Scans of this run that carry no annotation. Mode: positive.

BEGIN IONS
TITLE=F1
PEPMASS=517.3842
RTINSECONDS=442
89.0610 2
133.0897 4
144.0811 1
177.1149 1
221.1443 1
274.1943 1
289.1679 1
333.1989 1
377.2316 1
514.3359 1
514.8270 1
515.3372 1
515.3725 2
517.3869 100
END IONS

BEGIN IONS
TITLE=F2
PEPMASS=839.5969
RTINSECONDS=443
89.0627 1
133.0902 1
177.1172 1
835.6459 1
836.6562 1
839.5971 100
END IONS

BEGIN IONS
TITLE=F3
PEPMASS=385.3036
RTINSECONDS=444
89.0634 1
145.0227 1
161.0708 1
163.0299 1
181.0437 1
183.0849 1
189.0459 1
207.0591 2
225.0714 1
233.0783 2
234.0793 1
251.0862 5
277.1041 4
321.1340 1
362.2459 3
362.7476 1
365.1569 1
385.3043 100
END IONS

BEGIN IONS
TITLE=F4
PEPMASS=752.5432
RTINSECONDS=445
751.5411 100
752.5449 38
END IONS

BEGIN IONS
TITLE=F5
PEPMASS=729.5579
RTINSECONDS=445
85.1038 13
89.0626 49
117.0939 6
127.1520 7
131.0741 5
133.0899 100
134.0933 7
161.1207 6
175.1007 6
177.1174 50
183.2164 17
184.0785 39
221.1438 13
227.2440 6
265.1699 5
271.2714 6
315.2966 6
663.4827 6
END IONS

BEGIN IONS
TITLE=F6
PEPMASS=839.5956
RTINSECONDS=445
89.0624 1
133.0896 1
177.1175 1
501.2765 1
835.6427 1
836.6454 1
839.5972 100
END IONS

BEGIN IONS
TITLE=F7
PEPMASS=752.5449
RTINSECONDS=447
751.5413 100
752.5450 39
END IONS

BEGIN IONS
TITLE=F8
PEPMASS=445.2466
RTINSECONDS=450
179.0732 6
259.0419 5
315.1060 7
333.1177 4
389.1820 9
443.3485 100
445.2467 19
END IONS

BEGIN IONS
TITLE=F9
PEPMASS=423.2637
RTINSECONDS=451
134.9880 11
152.9993 48
162.9839 35
180.9950 100
181.9981 4
199.0060 16
237.0587 4
END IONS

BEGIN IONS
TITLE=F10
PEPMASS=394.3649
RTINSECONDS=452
71.0884 14
85.1046 25
89.0632 80
133.0890 100
134.0908 7
143.0899 9
151.1022 20
157.1058 17
177.1187 23
195.1274 82
228.9865 7
249.0451 7
377.3380 25
END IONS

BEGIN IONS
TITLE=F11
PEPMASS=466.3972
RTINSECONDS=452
71.0884 17
85.1045 19
89.0626 100
90.0652 11
97.1050 8
127.1488 8
133.0897 88
152.9996 13
161.0717 7
162.9849 17
177.1186 31
180.9944 78
191.1141 9
195.1252 11
199.0066 19
239.1538 8
252.1750 13
283.1838 15
END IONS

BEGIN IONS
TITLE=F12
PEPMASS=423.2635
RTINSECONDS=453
89.0626 4
133.0894 3
134.9879 12
152.9992 53
162.9838 39
180.9950 100
181.9982 5
199.0059 17
237.0587 4
END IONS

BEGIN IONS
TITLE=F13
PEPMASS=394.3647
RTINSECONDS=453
71.0881 24
85.1044 34
89.0479 9
89.0631 73
105.0373 8
107.0755 13
133.0893 91
134.0921 9
147.1228 12
151.1000 15
157.1088 9
177.1163 19
183.2199 7
195.1279 100
377.3329 16
END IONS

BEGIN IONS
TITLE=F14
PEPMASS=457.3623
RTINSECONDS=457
119.0870 1
154.0927 1
189.1665 3
207.1794 9
215.1486 2
229.1658 6
230.1714 1
231.1824 1
233.1607 4
234.1637 1
247.1752 2
399.3230 3
400.3245 1
419.3506 1
437.3520 4
438.3585 2
455.3574 5
457.3621 100
END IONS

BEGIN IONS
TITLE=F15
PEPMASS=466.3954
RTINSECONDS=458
71.0889 18
85.1039 23
87.0465 5
89.0626 100
107.0731 9
133.0894 87
134.0929 6
135.1202 5
145.1075 6
147.1203 6
161.1365 5
162.9833 5
177.1163 22
183.2170 11
195.1281 10
239.1528 8
283.1826 16
431.3305 5
END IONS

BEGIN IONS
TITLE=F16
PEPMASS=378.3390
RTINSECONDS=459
71.0892 19
83.0881 5
85.1043 16
89.0624 100
91.0573 6
107.0891 6
109.1037 6
131.0883 6
133.0896 36
134.0918 5
145.1035 8
147.1197 14
149.0641 6
151.1018 7
159.1182 17
177.1155 8
195.1260 22
199.1532 5
END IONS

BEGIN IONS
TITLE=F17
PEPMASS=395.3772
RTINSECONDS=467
81.0724 24
93.0726 15
95.0882 26
105.0726 24
107.0890 20
117.0726 17
123.1198 19
131.0889 34
133.1046 59
145.1042 100
147.1210 52
157.1044 28
159.1201 89
161.1357 24
173.1368 21
199.1526 19
213.1685 15
395.3775 80
END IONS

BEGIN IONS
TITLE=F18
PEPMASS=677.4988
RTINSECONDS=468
184.0792 1
337.1131 25
338.1167 4
365.1452 56
366.1481 9
631.4048 1
675.4780 1
677.4998 100
END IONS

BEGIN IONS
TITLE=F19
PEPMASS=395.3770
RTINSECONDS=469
81.0716 16
95.0878 21
105.0719 23
107.0882 21
109.1045 20
119.0868 14
123.1190 15
131.0882 28
133.1039 49
145.1055 81
147.1200 47
157.1034 24
159.1207 100
161.1356 25
199.1524 19
213.1689 15
241.2005 15
395.3763 67
END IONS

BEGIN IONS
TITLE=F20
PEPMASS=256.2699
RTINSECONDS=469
88.0781 11
102.0939 15
158.1574 5
256.2698 100
END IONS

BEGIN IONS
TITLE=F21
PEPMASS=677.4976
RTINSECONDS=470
337.1123 30
338.1171 4
365.1453 68
366.1469 12
677.4982 100
END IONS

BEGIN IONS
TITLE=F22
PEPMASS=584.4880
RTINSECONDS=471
85.1034 18
89.0623 50
133.0892 100
134.0900 13
149.0629 14
155.0141 14
177.1148 62
178.1185 15
197.2303 14
227.1335 20
270.3210 42
285.2863 15
337.1087 18
371.2336 24
409.3468 24
483.3782 14
567.4608 35
584.4900 14
END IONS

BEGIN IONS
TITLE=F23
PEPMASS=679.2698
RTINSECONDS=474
337.1116 48
338.1161 8
365.1445 100
366.1478 24
367.1514 3
677.4049 2
677.4974 51
END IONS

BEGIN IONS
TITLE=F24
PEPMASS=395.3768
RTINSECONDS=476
81.0719 21
95.0877 28
105.0729 26
107.0878 16
109.1038 26
117.0723 17
131.0890 30
133.1042 46
145.1039 100
147.1198 49
157.1050 26
159.1210 93
160.1230 15
161.1368 20
173.1364 23
199.1527 22
213.1694 18
395.3767 63
END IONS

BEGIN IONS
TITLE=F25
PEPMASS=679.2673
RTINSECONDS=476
184.0768 2
337.1122 44
338.1150 9
339.1211 2
365.1442 100
366.1464 20
367.1481 3
677.4967 66
END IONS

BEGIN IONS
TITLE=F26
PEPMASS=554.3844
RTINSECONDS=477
85.1029 3
133.0899 3
369.3517 3
478.3398 3
551.3683 5
551.6334 3
554.3862 100
END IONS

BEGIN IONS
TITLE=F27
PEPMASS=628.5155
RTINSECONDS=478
87.0428 25
89.0619 62
133.0892 100
134.0934 29
149.0640 22
177.1148 73
197.2338 32
334.1118 23
337.1124 27
415.2667 61
427.3681 31
445.3805 22
625.4175 23
626.4202 23
628.5193 37
END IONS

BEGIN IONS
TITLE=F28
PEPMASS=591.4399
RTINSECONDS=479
411.3718 100
412.3754 32
413.3775 5
429.3827 4
589.4425 12
END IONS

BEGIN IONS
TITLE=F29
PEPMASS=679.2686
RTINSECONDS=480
184.0778 2
337.1125 49
338.1175 9
365.1449 100
366.1472 18
367.1524 3
677.4243 3
677.4967 31
END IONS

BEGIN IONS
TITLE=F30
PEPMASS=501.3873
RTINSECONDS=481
261.1179 1
411.3697 1
499.3801 1
501.3870 100
END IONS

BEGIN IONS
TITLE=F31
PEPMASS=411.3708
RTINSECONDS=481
95.0873 17
135.1207 12
378.4171 14
411.3701 100
END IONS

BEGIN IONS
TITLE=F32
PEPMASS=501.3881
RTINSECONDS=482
118.0543 1
261.1162 1
499.3712 1
501.3864 100
END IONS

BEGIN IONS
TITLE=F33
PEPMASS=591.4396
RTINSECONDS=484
411.3718 49
412.3749 17
413.3786 2
589.4412 100
591.4461 7
END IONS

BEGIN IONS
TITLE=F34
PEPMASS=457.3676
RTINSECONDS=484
95.0881 3
121.1050 4
133.1040 4
149.1356 4
161.1330 5
173.1357 3
175.1495 5
187.1526 4
189.1693 3
193.1606 4
215.1454 4
421.3565 41
422.3587 15
437.3499 16
438.3462 3
439.3649 10
440.3682 6
455.3604 100
END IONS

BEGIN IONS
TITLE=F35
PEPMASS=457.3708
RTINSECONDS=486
105.0378 5
121.1043 5
123.1220 6
135.0854 6
135.1192 9
149.1360 5
161.1359 4
187.1523 6
193.1663 6
215.1460 6
403.3421 7
404.3518 5
421.3555 52
422.3577 13
437.3516 14
438.3521 5
439.3661 13
455.3605 100
END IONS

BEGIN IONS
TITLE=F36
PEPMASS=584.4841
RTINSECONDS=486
89.0550 45
133.0881 100
177.1170 37
197.2320 34
267.1640 38
567.4526 42
END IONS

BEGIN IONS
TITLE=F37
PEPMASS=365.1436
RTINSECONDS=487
105.0338 12
215.0276 4
243.1041 8
365.1444 100
END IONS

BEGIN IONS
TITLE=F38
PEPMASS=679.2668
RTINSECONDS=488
158.0829 3
184.0754 2
337.1110 55
338.1149 10
365.1442 100
366.1463 23
367.1489 2
514.4185 9
515.4246 4
677.4968 3
END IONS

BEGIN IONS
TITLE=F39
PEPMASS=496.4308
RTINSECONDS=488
133.0892 93
245.7983 24
365.1977 34
366.2097 25
429.3434 34
441.2231 100
493.3465 50
494.5754 62
END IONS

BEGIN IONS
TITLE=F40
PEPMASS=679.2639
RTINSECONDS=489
337.1119 47
338.1143 8
365.1436 100
366.1474 22
367.1497 4
514.4261 5
677.4976 2
END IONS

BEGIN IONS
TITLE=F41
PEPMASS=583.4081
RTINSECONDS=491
89.0592 2
337.1096 3
389.2560 2
447.2950 2
483.3794 3
580.3994 2
581.3987 3
583.4063 100
END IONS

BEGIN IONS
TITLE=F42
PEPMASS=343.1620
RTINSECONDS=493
105.0358 100
106.0392 8
163.0794 98
164.0812 12
341.2742 5
END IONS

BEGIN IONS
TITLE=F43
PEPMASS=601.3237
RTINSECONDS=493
177.0330 2
179.0712 12
180.0755 2
197.0831 2
259.0394 14
315.1033 36
316.1059 5
443.1904 3
471.1858 9
472.1887 2
499.2549 9
500.2566 3
501.2674 4
527.2487 14
528.2538 4
545.2617 13
546.2637 4
601.3240 100
END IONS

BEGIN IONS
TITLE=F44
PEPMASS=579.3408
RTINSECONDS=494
152.9977 7
162.9826 8
180.9930 49
199.0036 9
216.9941 8
219.0092 7
235.0047 36
237.0567 8
244.9888 22
262.9999 100
264.0031 9
281.0111 4
291.0698 4
319.0646 15
337.0740 4
375.1282 6
393.1394 6
449.2039 7
END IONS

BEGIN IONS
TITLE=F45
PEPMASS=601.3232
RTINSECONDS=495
177.0324 3
179.0712 11
259.0390 15
315.1031 37
316.1056 5
427.1921 2
443.1895 4
445.2065 2
471.1840 9
472.1875 2
499.2524 10
500.2583 2
501.2692 4
527.2491 15
528.2513 4
545.2593 15
546.2618 5
601.3231 100
END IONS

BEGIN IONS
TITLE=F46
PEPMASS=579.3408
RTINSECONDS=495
152.9971 6
162.9821 7
180.9928 44
199.0032 10
216.9936 7
219.0090 8
235.0045 30
237.0564 9
244.9894 18
262.9999 100
264.0033 8
281.0094 3
291.0678 4
293.1196 3
319.0640 14
375.1282 5
393.1379 5
449.2018 7
END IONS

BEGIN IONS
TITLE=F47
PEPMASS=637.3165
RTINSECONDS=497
147.1201 5
239.0504 2
295.1142 2
337.0302 17
338.0339 2
393.0941 28
394.0958 5
469.1259 4
525.1915 31
526.1946 7
581.2541 100
582.2572 33
583.2620 5
637.3175 44
END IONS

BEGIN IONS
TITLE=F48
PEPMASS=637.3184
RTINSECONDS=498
147.1190 8
239.0509 5
295.1159 3
337.0301 29
338.0328 4
393.0934 43
394.0977 6
469.1277 5
525.1903 34
526.1954 9
581.2544 100
582.2578 32
583.2607 6
637.3176 38
END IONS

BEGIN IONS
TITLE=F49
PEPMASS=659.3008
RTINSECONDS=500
656.4512 4
657.4646 16
659.2999 100
END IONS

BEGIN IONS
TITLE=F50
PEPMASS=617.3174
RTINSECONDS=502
179.0713 15
259.0399 21
269.1393 23
315.1042 36
331.0969 10
331.9595 9
351.9666 10
389.1736 9
393.9763 13
413.9836 13
415.9807 9
455.9927 19
476.0020 17
477.9980 28
540.0161 86
558.0281 36
561.2540 19
617.3196 100
END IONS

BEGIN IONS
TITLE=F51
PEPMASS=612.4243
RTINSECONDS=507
129.0170 5
171.1307 3
203.0211 7
267.1587 4
315.1061 4
337.1081 7
433.3463 4
451.2832 4
457.2752 4
459.2883 3
461.2804 4
477.2923 3
505.2928 9
588.2872 5
609.3492 24
609.9234 4
610.3560 13
612.4242 100
END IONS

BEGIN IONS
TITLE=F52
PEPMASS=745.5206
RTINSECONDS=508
184.0760 20
185.0798 2
309.2813 2
310.2907 3
429.3843 1
743.4846 1
745.5214 100
END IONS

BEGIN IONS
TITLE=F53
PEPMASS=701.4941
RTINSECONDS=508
86.0999 1
117.0925 1
125.0023 1
184.0761 46
185.0781 2
264.2710 2
265.2765 1
309.2816 3
310.2898 1
365.1414 2
439.3869 2
520.5142 1
699.4728 1
701.4942 100
END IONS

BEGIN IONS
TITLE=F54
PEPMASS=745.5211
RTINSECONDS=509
184.0759 38
309.2878 3
310.2873 2
743.4434 3
743.4851 3
745.5218 100
END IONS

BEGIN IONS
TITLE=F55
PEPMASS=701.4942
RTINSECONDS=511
184.0762 100
185.0800 4
264.2729 3
701.4930 25
END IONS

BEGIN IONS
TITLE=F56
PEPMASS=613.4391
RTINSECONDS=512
309.2801 1
310.2919 1
317.1836 1
425.4005 1
427.3686 1
610.3440 2
610.9248 1
611.4191 17
611.9173 13
613.4388 100
END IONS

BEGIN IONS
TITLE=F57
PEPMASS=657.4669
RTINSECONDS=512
168.0665 2
337.1091 6
339.1257 2
340.1256 3
654.3770 4
657.4656 100
END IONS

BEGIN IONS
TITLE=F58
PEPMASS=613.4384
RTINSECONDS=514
309.2814 2
311.3021 2
337.1099 3
425.3981 3
610.3571 3
610.9014 2
611.4142 29
611.9171 12
613.4382 100
END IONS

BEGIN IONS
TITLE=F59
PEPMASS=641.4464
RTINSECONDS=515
117.0934 6
157.1038 1
175.1349 2
227.1244 1
297.2816 2
313.2036 2
325.2029 6
337.1102 5
445.2879 1
447.2968 3
505.3392 2
563.3903 3
621.4200 1
638.4285 2
639.4269 2
639.4747 2
641.4462 100
END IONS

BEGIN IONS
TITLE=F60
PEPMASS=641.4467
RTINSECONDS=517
117.0923 4
157.1057 2
175.1358 3
186.1243 1
233.1796 1
303.1445 3
305.1613 2
325.2009 3
331.2132 2
337.1091 3
389.2545 2
425.3589 1
505.3418 1
563.4001 2
638.4294 1
638.9312 1
639.4182 1
641.4458 100
END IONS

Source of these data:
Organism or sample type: Homo sapiens
Instrument: maXis
Preparation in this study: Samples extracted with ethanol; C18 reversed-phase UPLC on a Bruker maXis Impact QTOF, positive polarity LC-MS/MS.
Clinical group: healthy late preterm infant
Material: feces
Method: C18 RP-UPLC maXis Impact positive mode
Tags: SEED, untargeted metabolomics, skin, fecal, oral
